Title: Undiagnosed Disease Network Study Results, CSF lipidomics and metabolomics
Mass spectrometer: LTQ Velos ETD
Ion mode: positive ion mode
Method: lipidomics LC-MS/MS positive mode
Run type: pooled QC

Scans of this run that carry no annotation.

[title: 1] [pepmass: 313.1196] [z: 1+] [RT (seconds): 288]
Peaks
83.1003 : 601
175.0006 : 262
225.1756 : 23
227.0443 : 86
231.0861 : 29
239.2049 : 38
253.1359 : 35
257.0310 : 1000
267.2207 : 25
271.1759 : 27
283.1685 : 37
295.2360 : 135

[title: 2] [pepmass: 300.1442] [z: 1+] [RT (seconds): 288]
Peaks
90.0920 : 612
153.1904 : 28
176.0747 : 619
186.1633 : 30
227.2420 : 30
240.1882 : 161
241.1119 : 52
253.1653 : 35
254.2123 : 72
255.1730 : 36
259.0924 : 31
264.1256 : 51
265.2979 : 29
271.2365 : 33
272.1771 : 59
281.3539 : 104
282.1874 : 588
283.1516 : 1000

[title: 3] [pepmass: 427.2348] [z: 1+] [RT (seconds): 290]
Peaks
125.0703 : 102
129.1167 : 127
165.1115 : 119
185.0396 : 554
203.1545 : 187
249.2435 : 184
269.1753 : 509
312.9953 : 172
315.2235 : 853
329.1377 : 117
334.2961 : 1000
365.2455 : 305
367.2124 : 598
369.2605 : 265
381.4222 : 348
391.3826 : 235
409.1813 : 982
410.3152 : 935

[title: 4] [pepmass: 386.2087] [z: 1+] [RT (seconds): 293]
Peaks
226.0885 : 21
297.2114 : 29
298.2603 : 23
323.1184 : 39
326.2025 : 52
327.2343 : 22
328.2937 : 46
340.2963 : 49
351.1418 : 80
369.1807 : 1000

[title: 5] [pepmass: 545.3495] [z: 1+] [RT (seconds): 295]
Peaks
357.1526 : 44
371.1437 : 43
385.1784 : 34
415.0917 : 35
436.9510 : 42
447.3724 : 29
463.3454 : 35
478.4301 : 241
482.4958 : 107
485.1397 : 205
488.0378 : 1000
489.1858 : 105
499.3204 : 39
501.2056 : 32
509.3028 : 61
510.2069 : 47
527.0876 : 267
528.2229 : 106

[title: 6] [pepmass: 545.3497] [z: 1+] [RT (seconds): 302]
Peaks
211.1185 : 66
267.2221 : 63
371.1913 : 79
415.1453 : 63
451.9559 : 68
457.1011 : 81
478.3430 : 465
479.2461 : 99
482.5204 : 286
485.0229 : 482
485.8616 : 75
487.2000 : 110
488.1714 : 1000
489.1588 : 490
503.0224 : 134
509.1711 : 103
527.2092 : 404
528.4617 : 98

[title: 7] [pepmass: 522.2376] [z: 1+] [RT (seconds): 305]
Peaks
422.1788 : 188
422.8609 : 26
449.0966 : 1000
464.3030 : 27
466.1737 : 151
481.0817 : 30
503.3842 : 28
504.5910 : 148
505.2480 : 308
506.3766 : 23

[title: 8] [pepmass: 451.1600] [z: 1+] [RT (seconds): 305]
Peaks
117.0099 : 34
135.0208 : 30
165.0313 : 150
175.0155 : 53
231.0783 : 76
260.9926 : 52
275.0682 : 37
313.1205 : 43
321.0291 : 60
331.1308 : 1000
339.0397 : 120
369.1831 : 74
377.0920 : 406
387.1936 : 546
394.0890 : 41
395.1019 : 862
433.1542 : 512
451.1638 : 416

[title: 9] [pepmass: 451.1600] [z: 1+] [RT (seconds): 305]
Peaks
331.1750 : 52
377.1301 : 24
387.2380 : 595
393.0984 : 37
394.2533 : 174
395.1318 : 1000
395.7623 : 22
433.1879 : 508

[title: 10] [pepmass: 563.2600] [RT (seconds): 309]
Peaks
331.2260 : 75
387.3868 : 70
443.3709 : 71
465.2681 : 95
485.3827 : 67
488.3227 : 61
489.2694 : 83
496.1773 : 87
497.2746 : 99
502.7856 : 199
503.4868 : 166
504.4918 : 128
505.3426 : 208
507.2342 : 1000
521.4608 : 96
527.1466 : 129
544.4936 : 163
545.3537 : 377

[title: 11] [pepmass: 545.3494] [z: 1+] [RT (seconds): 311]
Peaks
221.1816 : 109
252.1569 : 95
305.2452 : 183
357.1448 : 113
383.3835 : 153
457.1553 : 94
472.4901 : 144
477.0423 : 96
478.0867 : 1000
478.7526 : 740
485.0942 : 272
487.3214 : 186
489.0804 : 225
501.2029 : 110
509.3237 : 122
527.2780 : 299
528.2321 : 307
539.3502 : 735

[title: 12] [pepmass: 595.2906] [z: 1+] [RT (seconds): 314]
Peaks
213.0552 : 34
409.1057 : 21
425.1124 : 278
481.1750 : 1000
539.2269 : 79

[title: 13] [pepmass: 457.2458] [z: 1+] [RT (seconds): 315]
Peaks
156.1221 : 1000
308.9772 : 159
327.1618 : 165
356.3476 : 118
372.2924 : 113
383.2807 : 156
390.1861 : 769
397.1601 : 365
398.1122 : 132
399.2138 : 170
399.9769 : 255
411.3665 : 143
413.3302 : 191
416.1760 : 118
421.3445 : 144
425.4917 : 155
439.2121 : 850
440.2597 : 242

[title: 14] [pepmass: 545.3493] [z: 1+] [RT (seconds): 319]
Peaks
208.9400 : 34
245.0853 : 31
252.2297 : 43
290.1273 : 30
303.3351 : 60
305.2960 : 44
347.3300 : 35
381.3800 : 93
419.2615 : 119
420.2973 : 30
444.7478 : 31
466.7767 : 56
473.1089 : 37
478.3350 : 1000
479.2444 : 119
486.7995 : 43
489.3331 : 69
527.3712 : 66

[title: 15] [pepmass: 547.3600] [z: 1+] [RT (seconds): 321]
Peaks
237.2750 : 77
371.1593 : 96
417.3295 : 68
484.4140 : 66
485.5089 : 80
487.1748 : 545
488.4952 : 102
489.2173 : 132
491.1644 : 76
496.5934 : 69
499.1953 : 114
502.6875 : 74
503.3486 : 99
511.1450 : 85
529.3515 : 1000
530.3473 : 773
538.1459 : 173
541.0767 : 191

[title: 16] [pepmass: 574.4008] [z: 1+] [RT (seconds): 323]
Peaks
184.1559 : 128
432.3086 : 174
458.7145 : 101
470.9646 : 99
481.2519 : 176
488.3172 : 162
492.0392 : 100
497.4547 : 178
501.7693 : 115
503.2710 : 131
512.5245 : 135
514.3801 : 168
538.3644 : 107
539.3858 : 228
552.3571 : 108
556.4081 : 696
557.4288 : 1000
565.2825 : 146

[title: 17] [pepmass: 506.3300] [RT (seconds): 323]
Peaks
140.8735 : 46
180.1602 : 36
225.0070 : 39
319.0932 : 46
360.8890 : 39
375.1718 : 70
376.1752 : 587
377.1781 : 891
411.1414 : 35
412.3630 : 52
431.2285 : 54
432.2372 : 301
433.2411 : 1000
449.1832 : 38
450.1783 : 79
462.9040 : 43
488.9481 : 228
489.3039 : 491

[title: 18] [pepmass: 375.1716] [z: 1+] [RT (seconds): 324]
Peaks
263.0470 : 567
319.1096 : 1000
375.1725 : 490

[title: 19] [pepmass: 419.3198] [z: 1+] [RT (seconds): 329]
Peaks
133.0842 : 44
134.0905 : 33
149.0790 : 20
150.0854 : 25
162.1108 : 233
163.1169 : 457
190.0836 : 65
191.0898 : 893
191.1127 : 27
192.0959 : 1000
208.1163 : 34
209.1225 : 651
372.3093 : 38
373.3156 : 72

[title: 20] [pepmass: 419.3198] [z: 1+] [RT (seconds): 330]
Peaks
162.1352 : 29
163.1469 : 58
191.1088 : 154
192.0992 : 133
208.2186 : 123
209.1124 : 1000
372.3159 : 78
373.3379 : 109
400.3333 : 179
401.3164 : 271

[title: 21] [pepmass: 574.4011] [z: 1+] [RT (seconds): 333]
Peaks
415.3900 : 195
416.3568 : 210
471.1533 : 598
474.1870 : 157
481.1179 : 1000
481.8625 : 257
497.2471 : 201
502.4999 : 148
512.2244 : 174
514.3787 : 215
516.3925 : 167
517.5672 : 156
530.7212 : 155
539.4238 : 276
555.6992 : 173
556.5237 : 943
557.4543 : 614
565.9678 : 402

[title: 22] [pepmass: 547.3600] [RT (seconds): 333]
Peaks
133.0535 : 45
365.0686 : 45
371.2424 : 58
446.9556 : 164
457.2687 : 41
473.3154 : 64
475.7606 : 50
485.3250 : 48
486.3245 : 56
487.2783 : 453
488.3143 : 112
489.3018 : 103
503.4614 : 58
511.2272 : 41
515.1611 : 48
529.2534 : 1000
530.3229 : 836
538.4617 : 253

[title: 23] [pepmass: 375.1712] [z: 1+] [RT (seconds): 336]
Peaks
263.0470 : 471
319.1096 : 1000
375.1725 : 610

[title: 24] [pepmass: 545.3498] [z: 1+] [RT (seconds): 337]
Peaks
139.1674 : 49
197.1924 : 57
207.1967 : 89
227.0497 : 73
269.7710 : 59
279.9572 : 83
318.2728 : 114
344.1327 : 151
352.3174 : 147
362.0323 : 103
444.8496 : 1000
446.0170 : 455
467.2986 : 97
485.2926 : 116
501.2066 : 142
527.4028 : 341
529.3276 : 294
536.9438 : 388

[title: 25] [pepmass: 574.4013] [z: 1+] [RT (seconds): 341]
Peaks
251.8391 : 138
366.6868 : 183
425.9986 : 174
432.3268 : 206
433.8593 : 148
488.3879 : 107
497.2740 : 129
498.1612 : 156
499.9599 : 88
502.7996 : 191
507.2253 : 107
508.0683 : 142
520.5107 : 703
524.7126 : 1000
539.2972 : 135
556.2664 : 845
557.3286 : 566
565.8801 : 264

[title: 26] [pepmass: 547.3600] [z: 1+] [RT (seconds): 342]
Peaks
357.4005 : 27
395.7545 : 28
417.2427 : 28
432.0096 : 43
458.3288 : 30
459.3572 : 46
465.2756 : 32
475.1026 : 123
487.2504 : 390
488.3050 : 148
489.2841 : 27
511.4387 : 40
512.3268 : 39
528.7017 : 53
529.4314 : 389
530.4254 : 270
538.2303 : 1000
538.9192 : 257

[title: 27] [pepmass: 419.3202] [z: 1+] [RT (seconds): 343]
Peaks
133.0841 : 45
134.0904 : 35
149.0792 : 20
150.0853 : 26
162.1106 : 218
163.1168 : 462
190.0834 : 65
191.0896 : 917
192.0957 : 1000
208.1161 : 37
209.1222 : 657
372.3091 : 38
373.3153 : 77

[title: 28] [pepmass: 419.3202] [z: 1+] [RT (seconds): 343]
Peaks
162.1248 : 27
163.1204 : 56
191.1084 : 151
192.1051 : 126
208.2499 : 128
209.1000 : 1000
372.3320 : 66
373.3054 : 102
400.3264 : 177
401.3110 : 268

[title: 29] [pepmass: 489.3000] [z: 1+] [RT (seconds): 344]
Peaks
129.8909 : 25
205.9634 : 25
227.9459 : 26
233.0619 : 26
236.9605 : 23
278.0031 : 24
320.1127 : 129
321.1160 : 144
375.1736 : 88
376.1758 : 593
377.1782 : 1000
397.8377 : 25
432.2354 : 62
433.2425 : 166
442.9742 : 24

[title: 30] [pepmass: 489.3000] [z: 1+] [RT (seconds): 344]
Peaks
376.1967 : 72
377.1978 : 117
431.2517 : 52
432.3111 : 468
433.2602 : 1000
